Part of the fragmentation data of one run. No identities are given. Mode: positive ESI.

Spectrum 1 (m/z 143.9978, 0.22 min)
dominant: 113.010 101.011 131.020 84.083
major: 119.020 82.015 100.026 133.035 100.004 124.026 72.082

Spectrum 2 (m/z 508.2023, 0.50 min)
dominant: 120.082 166.088
minor: 167.091 149.061 121.085
trace: 131.050

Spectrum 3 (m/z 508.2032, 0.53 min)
dominant: 166.087 120.082
minor: 167.091 121.085 327.120 149.060 345.132 131.050 317.084
trace: 103.056

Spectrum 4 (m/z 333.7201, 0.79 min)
dominant: 110.073
major: 86.098 129.104 266.164
minor: 105.035 185.164 166.062 251.151 84.083 167.070 149.061 155.091 176.131 201.091

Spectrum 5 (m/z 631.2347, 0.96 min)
dominant: 188.072
major: 205.099
minor: 189.076 146.061 206.102
trace: 159.094

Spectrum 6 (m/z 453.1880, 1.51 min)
dominant: 160.077
major: 148.077 177.056 453.189
minor: 120.082 145.028 161.080 191.121 145.055 202.087 149.080 127.040 162.079 110.071

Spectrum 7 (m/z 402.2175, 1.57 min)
dominant: 177.055 145.030
minor: 117.035 178.058 209.141 149.062 164.119 110.072 146.032 144.064
trace: 186.126 141.103 86.097

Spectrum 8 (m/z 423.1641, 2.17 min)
dominant: 423.165
minor: 136.077
trace: 201.004

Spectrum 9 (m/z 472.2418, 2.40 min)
dominant: 173.093
major: 136.076 174.096
minor: 70.069 86.100 159.079 144.067 141.063 187.080 470.194

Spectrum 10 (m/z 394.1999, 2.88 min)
dominant: 120.082
major: 167.070 86.098 213.115 163.075 195.104
minor: 187.145 234.083 121.085 233.162 235.097 182.081 135.083 107.049

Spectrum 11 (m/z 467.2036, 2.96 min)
dominant: 160.078
major: 148.077 467.203
minor: 191.119 161.081 202.088 177.056 145.051 322.132 127.040 115.041
trace: 190.087 149.081 145.032

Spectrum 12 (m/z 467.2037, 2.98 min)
dominant: 160.077
major: 148.077 467.204 177.057
minor: 161.079 191.121 139.040 127.040 322.132 202.086 190.087 145.031 145.049 259.083

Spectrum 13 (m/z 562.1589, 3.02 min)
dominant: 161.061 193.087
major: 133.066
minor: 162.064 194.091 177.055
trace: 105.071

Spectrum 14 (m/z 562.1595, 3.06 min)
dominant: 161.061 193.087
major: 133.066
minor: 162.065 194.091
trace: 105.071 185.165 127.040 213.161

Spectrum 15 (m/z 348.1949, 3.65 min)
dominant: 120.082
major: 201.125 202.087 159.093 86.099
minor: 160.078 132.083 172.113 187.087 70.069 217.137 158.996 164.077 203.140

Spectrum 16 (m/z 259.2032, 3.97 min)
dominant: 86.099
major: 160.135 72.083
minor: 120.083 146.117 103.055
trace: 147.127 161.140

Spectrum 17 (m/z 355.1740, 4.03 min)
dominant: 355.174
major: 144.103 86.098
minor: 317.067 120.083 216.123 129.105 199.182 185.168 202.117 143.095
trace: 159.089 217.131 153.012

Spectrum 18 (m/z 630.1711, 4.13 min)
dominant: 303.088
major: 331.100 304.092 153.019
minor: 476.114 483.111 325.072 377.053 177.057 129.056 359.050 331.072 267.151 85.030

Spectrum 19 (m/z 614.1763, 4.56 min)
dominant: 287.093
major: 153.020 331.101 361.060 460.122 343.052 483.115 288.096
minor: 379.070 403.070 315.074 487.094 219.021 317.080

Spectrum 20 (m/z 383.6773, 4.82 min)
dominant: 383.677
major: 374.672 368.673 375.173
minor: 360.674 369.679 369.175 107.051 313.138 354.674 304.133 326.164 361.172 298.134

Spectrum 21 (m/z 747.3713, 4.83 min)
dominant: 383.677
major: 384.179 747.370
minor: 384.680 732.366
trace: 722.387 385.175 374.675 385.674

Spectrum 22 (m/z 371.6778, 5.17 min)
dominant: 349.665 371.678 327.652 340.660
major: 362.672 285.143 328.152 350.166 326.663 341.161 257.111 335.666 299.142 230.119

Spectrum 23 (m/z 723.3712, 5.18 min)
dominant: 371.679
major: 682.352 372.178 723.373 708.365 349.664
minor: 683.355 372.682 698.380 704.398 362.668 664.347 591.317 373.673

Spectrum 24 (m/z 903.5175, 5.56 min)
dominant: 548.309 356.219 298.179
major: 280.167 243.135 445.245 549.312 225.124 185.093 417.252 357.222 328.225 635.375 167.083

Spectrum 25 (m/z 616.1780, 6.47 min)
dominant: 616.179
major: 557.161 283.019
minor: 540.007 558.164 477.984 558.012 337.276 318.299 614.189 337.254 319.308 413.974 455.987

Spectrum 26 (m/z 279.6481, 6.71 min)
dominant: 184.075 125.001
major: 136.933 166.064 162.948 104.109 198.968 240.099 180.958 86.099 118.922
minor: 154.945 181.026 110.978

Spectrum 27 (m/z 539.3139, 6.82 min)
dominant: 483.249
major: 104.109 484.252 146.984 337.275
minor: 473.198 502.328 539.312 184.075 337.208 86.099
trace: 319.193 338.278 240.101

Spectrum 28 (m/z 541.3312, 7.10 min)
dominant: 146.983 539.319 339.291 485.265
minor: 486.275 340.295 184.074 121.105 104.109 240.101 149.136 86.099 353.299 541.327

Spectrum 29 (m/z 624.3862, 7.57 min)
dominant: 622.029
minor: 540.006 477.990 558.017
trace: 483.369 475.993 455.987 393.973

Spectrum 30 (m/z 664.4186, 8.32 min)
dominant: 523.400
major: 524.405
minor: 125.099 365.106 185.117 339.290 203.130 525.414 520.414 259.153 664.418 136.062 265.251 97.103

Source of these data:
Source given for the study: food metagenome
MS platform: maXis
Preparation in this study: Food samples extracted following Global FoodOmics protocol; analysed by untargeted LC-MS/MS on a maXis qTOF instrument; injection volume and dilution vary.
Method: dilution 1x
Material: flesh of satsuma mandarin, conventionally grown, whole foods la jolla.
Data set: GFOP - subsets - Qemistree
MassIVE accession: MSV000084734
